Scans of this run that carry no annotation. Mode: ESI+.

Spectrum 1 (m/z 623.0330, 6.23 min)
289.943 6
290.931 5
331.954 12
351.961 9
353.956 5
373.960 4
393.970 18
413.976 13
415.973 15
455.986 20
457.979 6
475.992 22
477.991 35
478.989 5
540.006 100
541.008 7
558.015 24
623.033 98

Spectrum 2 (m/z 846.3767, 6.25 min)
216.096 30
217.083 42
229.157 41
230.115 25
234.108 65
244.126 28
245.114 79
247.111 34
347.191 25
437.245 27
454.195 59
473.278 30
595.272 36
601.264 34
670.342 100
671.343 59
693.253 43
757.366 38

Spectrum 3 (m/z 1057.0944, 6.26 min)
229.153 7
245.113 100
246.116 12
254.147 4
274.092 5
308.195 4
373.170 10
486.252 4
583.324 27
584.327 12
585.324 4
827.430 31
828.443 12
829.425 5
891.491 4
926.507 7
1032.601 6
1033.615 5

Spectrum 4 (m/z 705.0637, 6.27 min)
212.102 14
226.157 16
229.154 91
230.115 22
230.160 18
244.128 17
245.075 17
245.113 100
246.119 10
254.150 12
288.120 12
308.191 14
316.112 12
375.139 12
440.248 21
455.269 17
534.220 18
583.320 18

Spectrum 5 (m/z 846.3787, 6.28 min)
216.100 23
217.081 40
229.155 46
234.109 68
244.132 22
245.115 62
326.170 18
329.182 20
420.213 22
452.185 36
454.194 20
473.276 36
583.329 20
595.272 46
670.346 100
671.332 23
693.247 33
757.379 30

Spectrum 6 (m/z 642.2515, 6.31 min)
130.054 9
147.077 9
159.091 7
167.082 98
168.085 18
183.148 8
185.054 7
195.077 100
196.078 13
215.139 10
227.070 7
229.154 15
244.089 7
244.127 7
245.077 9
262.105 26
353.162 14
496.183 10

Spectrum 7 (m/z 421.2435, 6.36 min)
109.081 3
120.087 3
146.027 2
151.125 71
152.124 3
155.118 3
179.119 25
180.121 6
207.114 100
208.117 10
215.139 35
216.140 4

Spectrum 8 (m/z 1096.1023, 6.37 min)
227.103 9
229.159 9
245.113 10
308.197 9
344.183 100
345.183 23
409.248 8
472.242 14
506.215 7
583.327 27
638.353 11
848.459 11
926.490 21
927.504 17
948.482 10
949.476 8
991.047 8
1032.608 10

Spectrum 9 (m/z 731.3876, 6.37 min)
169.135 15
197.129 11
229.156 30
230.112 9
230.157 8
244.128 13
245.113 100
246.117 18
338.129 10
342.178 11
344.180 13
409.204 14
437.201 26
455.264 16
536.271 37
583.325 47
584.323 11
635.341 8

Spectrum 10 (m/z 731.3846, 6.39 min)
169.133 8
212.104 9
229.153 32
230.114 14
244.131 12
245.114 100
246.116 11
338.134 12
344.182 12
406.195 14
409.211 18
437.203 24
438.206 8
440.250 9
455.257 10
536.269 23
583.323 31
584.323 13

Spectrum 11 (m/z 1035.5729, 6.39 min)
215.139 5
245.113 100
246.119 9
308.198 5
342.182 5
373.171 10
409.241 5
537.307 6
583.326 34
584.322 7
619.342 5
638.347 18
639.357 6
827.431 30
828.439 16
848.457 10
926.498 6
1032.614 11

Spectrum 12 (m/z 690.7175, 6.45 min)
197.127 7
212.102 11
217.132 7
227.102 7
229.154 45
230.158 7
244.131 9
245.113 100
246.116 12
308.161 6
310.175 8
406.196 27
455.265 17
472.295 9
583.322 27
584.322 12
638.344 10
639.359 6

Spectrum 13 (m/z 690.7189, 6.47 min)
169.135 12
212.100 8
215.139 11
225.126 7
229.152 43
230.110 9
244.125 9
245.113 100
246.116 10
326.213 7
342.179 19
406.197 20
411.192 9
455.264 16
583.328 24
584.327 8
620.339 7
638.348 14

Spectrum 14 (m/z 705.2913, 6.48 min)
195.112 23
198.124 14
204.086 24
212.139 21
222.094 14
226.117 44
229.153 39
244.130 19
245.113 24
323.173 29
331.159 68
332.160 16
347.144 18
375.138 100
376.142 19
411.192 14
428.214 71
429.207 19

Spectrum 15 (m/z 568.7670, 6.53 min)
141.104 21
155.081 20
169.098 15
186.124 100
187.124 24
201.122 39
229.156 17
230.113 16
231.098 30
284.122 53
296.103 22
312.155 30
324.099 14
369.212 18
370.210 14
397.209 31
468.283 17
496.270 19

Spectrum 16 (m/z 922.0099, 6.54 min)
166.094 5
211.147 4
212.107 4
218.127 4
227.099 6
229.157 14
230.111 5
244.129 8
245.110 4
261.126 4
274.092 7
284.129 4
312.193 6
326.201 4
440.245 4
551.261 5
640.237 4
922.013 100

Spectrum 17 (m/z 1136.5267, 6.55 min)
229.156 16
284.120 25
344.181 26
397.211 45
398.217 25
496.279 36
583.322 20
610.314 40
625.320 23
709.389 21
825.431 48
826.434 18
923.409 81
924.426 35
925.420 37
1038.543 18
1039.532 21
1136.523 100

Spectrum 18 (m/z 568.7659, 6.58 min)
141.101 9
155.083 9
155.118 7
169.098 15
186.124 100
187.126 8
201.125 31
214.119 17
229.154 7
266.148 11
284.124 71
285.129 8
312.154 27
369.212 19
397.206 32
398.213 9
468.280 10
496.278 10

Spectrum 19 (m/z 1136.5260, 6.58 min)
229.155 13
284.123 16
397.206 40
398.209 11
496.279 31
497.264 13
610.325 31
611.316 12
625.321 16
709.390 23
825.435 43
826.442 18
923.409 78
924.411 31
925.423 16
1038.559 15
1039.561 13
1136.523 100

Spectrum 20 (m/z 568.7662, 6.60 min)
127.087 6
141.105 16
155.083 11
169.098 13
186.125 100
187.128 13
201.124 39
214.119 22
266.150 10
284.125 57
285.128 9
312.155 29
330.167 10
369.213 17
397.209 35
398.209 8
429.232 6
496.277 15

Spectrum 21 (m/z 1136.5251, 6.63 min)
284.124 26
369.210 9
397.206 35
496.275 31
527.211 12
610.319 28
611.323 9
625.314 12
709.385 24
710.391 11
825.434 67
826.438 26
923.412 100
924.417 42
925.423 15
1038.549 22
1039.551 16
1136.528 100

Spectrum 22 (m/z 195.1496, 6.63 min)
105.987 4
107.055 4
109.077 7
125.110 24
135.046 13
137.073 100
138.074 13
141.103 8
151.088 13
152.095 7
154.075 5
165.103 6
166.108 5
167.113 5
170.077 5
174.974 5
180.126 29
195.151 71

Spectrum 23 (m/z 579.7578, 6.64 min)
127.086 4
141.103 11
169.098 15
186.124 100
187.126 12
201.125 6
208.104 7
214.118 22
223.107 4
229.153 6
284.126 18
285.123 5
300.153 6
312.154 10
369.214 4
397.208 17
398.209 4
496.272 5

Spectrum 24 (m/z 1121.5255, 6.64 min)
230.113 14
244.132 4
245.110 6
326.206 4
337.223 16
365.219 22
366.226 6
376.190 5
583.327 6
594.325 23
595.326 12
596.338 8
781.452 5
926.506 10
1104.518 7
1105.506 7
1106.535 4
1121.529 100

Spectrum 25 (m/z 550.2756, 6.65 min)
136.079 7
155.085 28
183.151 34
211.145 11
217.132 9
229.158 15
230.114 100
231.116 14
240.147 7
240.175 8
245.132 9
252.136 21
337.223 50
338.224 9
359.162 26
360.156 14
365.216 34
366.216 9

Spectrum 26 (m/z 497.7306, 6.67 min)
116.072 100
120.083 15
136.077 44
185.053 18
231.116 19
233.127 35
244.093 47
248.089 34
261.126 25
341.112 18
342.098 15
359.122 45
376.187 15
392.166 14
427.184 14
433.173 16
461.172 17
478.193 14

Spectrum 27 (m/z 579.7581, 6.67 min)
127.088 6
141.104 13
155.086 7
169.097 15
186.124 100
187.128 9
201.123 9
208.113 4
214.117 23
215.133 5
266.149 6
284.125 20
299.100 4
312.152 6
369.212 8
397.210 10
398.210 6
496.278 6

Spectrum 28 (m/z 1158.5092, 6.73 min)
204.087 9
244.133 8
245.110 10
344.177 22
397.215 8
527.275 10
583.316 10
673.352 10
682.381 7
821.350 7
995.450 7
1032.619 9
1060.536 33
1061.534 17
1136.537 16
1137.534 10
1143.545 10
1158.509 100

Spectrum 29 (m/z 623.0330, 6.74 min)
287.948 5
289.942 9
331.952 9
351.961 6
353.956 5
393.970 23
395.966 5
413.975 12
415.972 12
455.987 22
457.983 7
475.993 22
477.989 38
478.991 5
540.006 100
541.008 10
558.015 34
623.032 93

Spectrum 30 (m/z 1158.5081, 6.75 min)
116.072 7
204.086 11
213.126 10
227.094 8
229.159 7
245.115 10
373.172 9
440.249 12
511.247 8
583.331 8
594.331 10
848.443 8
1060.532 29
1061.522 14
1062.511 10
1136.523 10
1141.494 7
1158.516 100

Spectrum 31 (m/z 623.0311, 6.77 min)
287.947 6
289.943 9
291.938 5
331.954 14
333.946 6
351.958 11
393.969 23
413.976 17
415.973 14
455.988 17
457.983 5
475.993 26
477.990 43
478.991 5
540.006 100
541.010 13
558.018 31
623.033 100

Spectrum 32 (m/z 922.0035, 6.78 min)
211.142 5
215.129 7
226.111 5
227.100 6
229.155 20
230.117 13
244.128 7
245.111 17
274.091 9
302.173 7
320.163 5
344.185 8
350.180 7
360.201 6
397.211 5
527.289 5
790.000 5
922.013 100

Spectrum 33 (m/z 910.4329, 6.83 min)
138.056 2
204.084 3
229.155 8
230.115 4
230.154 3
244.130 4
286.173 2
331.161 2
359.166 2
360.165 2
383.225 9
384.229 4
405.213 4
428.215 2
797.352 10
798.359 6
799.350 3
910.435 100

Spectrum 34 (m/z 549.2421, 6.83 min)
130.054 10
133.063 10
133.087 9
147.078 13
195.077 10
213.087 11
229.155 100
230.114 9
241.081 22
244.093 24
258.104 9
339.202 9
355.126 15
369.142 24
372.150 9
373.134 9
484.168 10
501.193 10

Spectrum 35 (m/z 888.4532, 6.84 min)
155.082 5
183.150 4
229.155 55
230.159 5
244.134 4
245.124 4
274.095 4
286.176 26
287.180 4
337.225 5
344.180 5
359.159 36
360.162 7
365.218 7
383.228 100
384.234 14
385.227 4
506.225 6

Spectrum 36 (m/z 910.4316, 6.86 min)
214.118 5
217.117 7
227.099 5
229.154 17
230.110 5
244.132 7
245.109 12
284.118 6
344.183 5
383.194 5
383.228 9
428.216 8
440.246 5
478.101 5
673.381 6
797.345 17
798.362 5
910.439 100

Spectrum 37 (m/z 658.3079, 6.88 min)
147.077 3
177.110 3
183.151 4
187.106 3
195.077 4
217.133 5
229.158 6
230.115 3
231.166 2
244.130 5
245.113 100
246.117 15
247.119 3
267.134 33
268.135 5
283.109 3
303.178 3
414.201 3

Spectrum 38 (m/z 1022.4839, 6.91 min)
197.132 10
229.152 11
244.132 19
245.115 21
284.122 14
312.153 11
383.197 30
397.210 34
468.289 14
496.279 47
497.273 15
595.340 23
673.353 28
724.393 22
924.506 39
925.506 22
926.506 12
1022.482 100

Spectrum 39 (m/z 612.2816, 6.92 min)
116.074 12
133.087 15
141.101 13
186.126 81
187.129 16
214.119 31
227.076 17
229.154 17
244.132 11
280.143 100
281.151 31
283.175 11
284.125 43
284.158 13
308.135 29
369.211 12
397.205 30
610.232 12

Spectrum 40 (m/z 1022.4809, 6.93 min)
245.115 11
284.125 14
383.188 27
384.196 9
397.209 23
429.227 7
468.282 22
496.279 37
497.280 17
595.344 30
596.348 11
625.321 7
724.388 11
825.424 7
924.505 46
925.505 26
926.499 8
1022.484 100

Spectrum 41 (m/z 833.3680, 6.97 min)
136.073 13
159.078 11
185.090 12
197.129 8
215.140 8
225.126 7
229.154 14
244.132 9
260.123 100
261.129 16
373.277 12
383.196 18
411.188 52
412.191 10
413.192 8
423.185 14
546.248 9
574.262 8

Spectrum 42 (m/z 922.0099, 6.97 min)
147.078 7
152.052 6
183.144 6
186.080 6
204.086 5
216.098 5
229.156 12
230.116 8
244.129 38
245.130 8
302.171 5
312.198 5
337.235 6
344.178 8
411.216 12
511.218 5
516.151 6
922.011 100

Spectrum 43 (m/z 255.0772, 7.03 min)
109.077 5
112.075 5
125.093 6
153.071 5
154.094 5
155.070 7
181.077 62
182.090 6
182.118 8
191.111 8
209.070 23
227.080 100
228.087 9
253.149 5
255.074 5

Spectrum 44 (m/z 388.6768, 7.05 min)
136.077 41
141.067 8
159.079 17
185.092 9
197.130 79
198.133 13
203.103 100
204.101 10
205.110 5
223.147 7
225.124 28
255.166 5
261.123 7
276.135 4
294.142 6
340.147 17
366.167 4
383.192 8

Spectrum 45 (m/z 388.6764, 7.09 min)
129.067 5
136.077 54
137.079 8
141.067 6
159.077 17
185.094 11
187.071 6
197.129 81
198.129 6
203.103 100
204.105 8
223.144 4
225.122 21
294.144 5
312.157 4
340.149 13
366.170 6
383.190 4

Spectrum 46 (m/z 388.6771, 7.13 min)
113.074 3
119.050 3
136.077 59
137.081 4
141.064 3
159.079 19
185.092 10
187.071 4
188.072 3
197.129 80
198.132 9
203.103 100
204.107 10
225.124 20
294.144 7
340.155 7
348.157 3
383.195 5

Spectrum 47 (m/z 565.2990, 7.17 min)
186.121 10
193.098 89
194.104 12
201.124 7
213.089 11
221.093 51
222.094 10
226.119 42
230.115 100
231.116 14
243.140 14
312.161 7
318.143 9
339.203 18
446.203 19
468.245 26
469.251 13
559.287 9

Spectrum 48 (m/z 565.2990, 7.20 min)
120.079 8
193.097 78
213.086 24
221.092 32
226.117 39
227.111 7
229.155 9
230.114 100
231.117 13
243.137 10
244.130 11
318.142 8
335.169 7
339.200 12
440.248 10
446.200 27
468.242 36
559.286 10

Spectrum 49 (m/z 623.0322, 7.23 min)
228.135 8
248.979 5
284.125 6
289.943 8
331.953 11
351.957 7
353.955 6
393.970 23
413.977 15
415.974 18
455.987 21
457.987 9
475.995 27
477.989 36
540.005 100
541.009 10
558.017 28
623.033 83

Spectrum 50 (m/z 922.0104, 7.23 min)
183.151 7
211.146 16
212.101 8
215.141 11
229.158 18
230.113 11
244.133 13
245.116 14
278.117 6
329.192 6
331.157 7
357.165 7
383.230 6
437.195 7
918.460 7
919.346 7
919.407 7
922.006 100

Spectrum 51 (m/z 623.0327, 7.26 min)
228.134 7
284.125 12
289.945 6
290.931 6
329.957 6
331.955 14
351.956 9
393.970 22
413.977 16
415.970 16
455.986 22
475.992 26
477.991 43
478.986 6
540.005 100
541.005 12
558.015 36
623.032 100

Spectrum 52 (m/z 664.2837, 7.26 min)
120.084 7
136.076 52
137.080 6
144.076 5
183.153 6
203.103 100
204.110 9
211.090 4
215.142 4
229.151 21
230.163 4
244.121 6
245.124 5
278.151 5
299.123 6
353.233 4
596.302 4
622.024 8

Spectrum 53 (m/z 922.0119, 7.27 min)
101.073 6
203.097 7
211.142 5
213.125 6
215.141 7
227.099 7
230.114 7
245.114 12
274.093 8
300.145 5
388.140 5
440.255 9
583.341 5
634.194 5
775.625 5
919.313 7
920.303 9
922.012 100

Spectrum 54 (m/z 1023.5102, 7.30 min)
186.123 5
197.125 5
229.147 10
244.130 8
245.116 18
274.089 9
284.118 8
286.176 5
384.228 6
397.211 8
496.286 14
584.320 5
627.337 6
827.426 9
828.432 7
926.517 10
970.472 6
1023.524 100

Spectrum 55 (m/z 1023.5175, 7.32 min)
203.100 9
217.134 7
245.114 15
246.132 13
344.187 8
360.197 7
383.223 14
397.211 7
496.293 10
583.322 12
595.340 9
601.265 7
724.384 8
781.467 8
827.420 7
910.432 7
924.504 8
1023.523 100

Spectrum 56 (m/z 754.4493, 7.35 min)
147.077 8
169.133 9
174.128 23
183.151 9
188.144 14
215.141 8
229.153 12
230.108 9
244.130 100
245.132 24
287.212 24
315.206 63
316.210 11
344.182 8
412.257 13
413.266 8
440.247 9
511.323 10

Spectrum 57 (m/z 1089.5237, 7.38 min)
136.078 16
229.154 11
230.159 10
233.128 24
245.112 9
248.144 9
261.124 62
262.128 16
376.187 100
377.191 38
399.202 9
454.191 53
455.198 15
489.270 26
601.256 76
602.267 30
714.353 41
715.356 16

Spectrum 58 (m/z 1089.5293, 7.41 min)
227.097 9
233.128 14
261.122 75
263.135 10
279.134 11
344.183 11
355.155 9
373.179 10
376.187 100
377.187 39
454.194 71
455.203 26
574.273 11
583.246 12
601.258 77
602.262 23
714.343 43
787.407 9

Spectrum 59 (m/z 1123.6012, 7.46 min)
229.117 14
295.163 43
314.182 19
344.181 80
345.191 20
392.216 66
393.218 20
455.267 14
472.239 38
511.291 37
539.285 100
540.288 38
583.320 50
584.320 17
652.372 78
653.372 26
780.431 33
781.436 21

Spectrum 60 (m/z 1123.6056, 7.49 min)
295.166 43
314.183 14
342.179 11
344.180 70
345.183 13
392.215 39
455.262 10
472.238 27
511.292 33
539.285 100
540.289 30
583.328 34
584.328 18
652.370 61
653.374 35
669.398 8
780.432 23
781.431 10

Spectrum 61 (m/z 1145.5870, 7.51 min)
229.155 4
230.148 4
244.130 4
295.170 6
344.181 5
360.181 5
376.187 9
392.220 6
414.162 4
539.304 4
540.185 4
584.327 5
585.330 5
652.371 7
653.363 8
769.263 5
834.364 4
1145.588 100

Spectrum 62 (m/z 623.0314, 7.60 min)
289.943 6
291.940 6
331.956 13
351.959 6
373.967 5
393.973 22
413.979 14
415.970 13
455.984 16
457.982 8
475.992 24
477.992 40
494.002 5
540.007 100
541.012 15
558.017 31
559.023 5
623.032 99

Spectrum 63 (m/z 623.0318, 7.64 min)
125.993 7
287.948 6
289.943 9
331.953 17
351.962 11
353.960 5
393.971 23
411.978 6
413.974 19
415.970 12
455.989 22
457.982 9
475.994 26
477.989 38
540.008 100
541.009 14
558.018 31
623.032 98

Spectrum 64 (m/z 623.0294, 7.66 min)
291.939 5
329.958 5
331.957 11
351.960 7
353.957 7
393.972 19
395.964 8
413.979 17
415.971 17
455.985 23
457.978 7
475.997 27
477.989 46
478.984 6
540.007 100
541.008 10
558.016 37
623.033 99

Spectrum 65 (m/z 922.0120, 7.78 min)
217.117 5
229.159 8
244.133 7
245.096 7
245.121 8
274.082 8
288.134 5
296.192 6
360.193 10
376.202 6
378.212 5
424.212 5
509.225 5
691.313 5
799.317 6
820.302 5
822.327 6
922.013 100

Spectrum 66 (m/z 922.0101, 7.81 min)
110.078 4
159.091 4
183.152 5
229.152 11
244.120 6
274.092 4
326.215 5
383.192 4
409.253 4
419.161 4
449.208 4
458.240 4
502.218 4
528.256 4
660.003 6
821.319 6
919.338 4
922.014 100

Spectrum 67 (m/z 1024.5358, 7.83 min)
245.114 75
295.166 94
296.163 14
314.191 18
356.145 22
373.169 22
392.218 60
393.224 15
511.291 28
512.294 14
539.286 100
540.288 23
583.324 40
584.329 23
652.370 55
653.389 18
780.432 27
827.441 14

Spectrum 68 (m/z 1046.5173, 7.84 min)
184.081 7
229.160 5
245.092 7
259.157 9
275.106 6
284.164 10
344.175 5
422.178 5
495.200 6
549.241 6
583.329 7
596.230 5
646.197 6
660.165 5
799.337 8
842.299 5
871.340 6
1046.521 100

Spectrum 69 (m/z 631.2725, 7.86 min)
130.053 6
183.092 6
183.151 5
184.073 20
188.072 6
213.090 5
223.071 4
229.098 100
230.100 10
241.081 11
244.128 5
258.112 12
259.115 4
276.116 5
283.149 4
328.162 6
356.159 4
485.201 5

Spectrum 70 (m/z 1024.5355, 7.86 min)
245.113 38
295.165 79
296.165 13
342.179 12
355.161 27
373.172 23
392.218 79
393.219 29
455.263 17
511.291 31
539.285 100
540.298 36
583.323 56
584.322 22
652.373 64
653.370 19
780.437 26
827.440 14

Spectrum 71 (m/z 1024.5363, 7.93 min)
245.112 75
295.162 77
296.163 13
314.186 25
355.162 19
373.170 21
392.216 76
393.215 14
455.266 20
511.287 40
512.288 13
539.285 100
540.288 40
583.323 47
584.325 18
652.371 58
653.373 22
780.430 13

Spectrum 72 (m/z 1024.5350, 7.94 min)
245.113 54
295.165 86
314.186 17
342.178 16
355.161 29
373.168 18
392.217 92
393.220 15
455.264 18
511.289 46
512.291 15
539.285 100
540.285 43
583.323 48
584.324 24
652.370 51
653.373 24
780.428 15

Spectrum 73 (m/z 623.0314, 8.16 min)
274.931 6
289.941 7
331.954 20
349.964 6
351.959 6
352.941 7
393.968 17
395.968 8
413.973 21
415.974 13
455.987 25
457.984 6
475.993 24
477.991 40
540.005 100
541.011 10
558.014 34
623.032 83

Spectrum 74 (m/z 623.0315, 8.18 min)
289.944 13
290.926 6
331.953 10
351.956 9
353.955 6
393.971 31
395.965 6
413.972 15
415.971 17
455.986 23
457.983 8
475.993 22
477.990 40
478.987 7
540.007 98
541.012 14
558.016 35
623.031 100

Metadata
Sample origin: Staphylococcus aureus
Instrument: maXis
Setting: anaerobic culture
Method: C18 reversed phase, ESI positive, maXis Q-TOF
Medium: BHI liquid medium
Treatment: monoculture
Strain: JE2
Material: culture supernatant XAD16 extract
Study: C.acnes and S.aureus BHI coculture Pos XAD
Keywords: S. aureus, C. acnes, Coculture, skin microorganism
